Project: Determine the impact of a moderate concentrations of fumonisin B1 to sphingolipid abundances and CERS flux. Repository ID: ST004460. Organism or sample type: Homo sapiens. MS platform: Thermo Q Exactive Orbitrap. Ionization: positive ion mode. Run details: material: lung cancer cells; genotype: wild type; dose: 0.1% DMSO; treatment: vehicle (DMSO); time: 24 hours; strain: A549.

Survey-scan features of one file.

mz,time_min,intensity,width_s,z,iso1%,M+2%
624.620,13.64,8.0e5,5,1,41,-
605.607,13.64,7.9e5,6,-,-,-
808.623,13.64,6.9e5,6,1,54,-
623.617,13.64,5.2e5,6,-,-,-
826.704,13.64,5.0e5,5,-,-,-
824.698,13.64,4.9e5,7,-,-,-
662.646,13.64,2.1e5,4,-,-,-
606.610,13.65,1.3e6,6,1,48,12
628.552,13.65,4.5e5,8,-,-,-
644.596,13.65,4.2e5,6,1,53,-
1610.512,13.65,2.3e5,9,-,-,-
834.638,13.65,2.1e5,9,-,-,-
393.195,13.65,1.8e5,33,-,-,-
830.699,13.65,1.6e5,4,-,-,-
555.535,13.66,9.2e5,5,-,-,-
622.614,13.66,7.7e5,6,-,-,-
646.603,13.66,4.0e5,5,-,-,-
542.511,13.66,2.5e5,9,-,-,-
923.664,13.66,2.0e5,10,-,-,-
1553.447,13.66,2.0e5,6,1,86,-
604.603,13.67,1.6e6,6,-,-,-
863.698,13.67,1.3e6,8,-,-,-
537.525,13.67,1.3e6,5,1,46,-
784.734,13.67,1.1e6,10,-,-,-
500.473,13.67,9.1e5,10,1,44,-
806.670,13.67,8.5e5,9,-,-,-
1501.417,13.67,7.9e5,8,-,-,-
577.518,13.67,7.6e5,6,-,-,-
876.685,13.67,4.7e5,9,1,59,-
1499.413,13.67,4.0e5,18,-,-,-
896.645,13.67,3.9e5,10,-,-,-
669.544,13.67,2.7e5,6,-,-,-
572.562,13.67,2.3e5,4,-,-,-
652.588,13.67,1.9e5,6,-,-,-
778.609,13.67,1.7e5,8,-,-,-
660.490,13.67,1.6e5,15,-,-,-
617.551,13.67,1.6e5,7,-,-,-
1445.362,13.68,8.6e5,5,1,121,55
1479.442,13.68,2.6e5,5,1,122,-
883.699,13.68,2.2e5,15,-,-,-
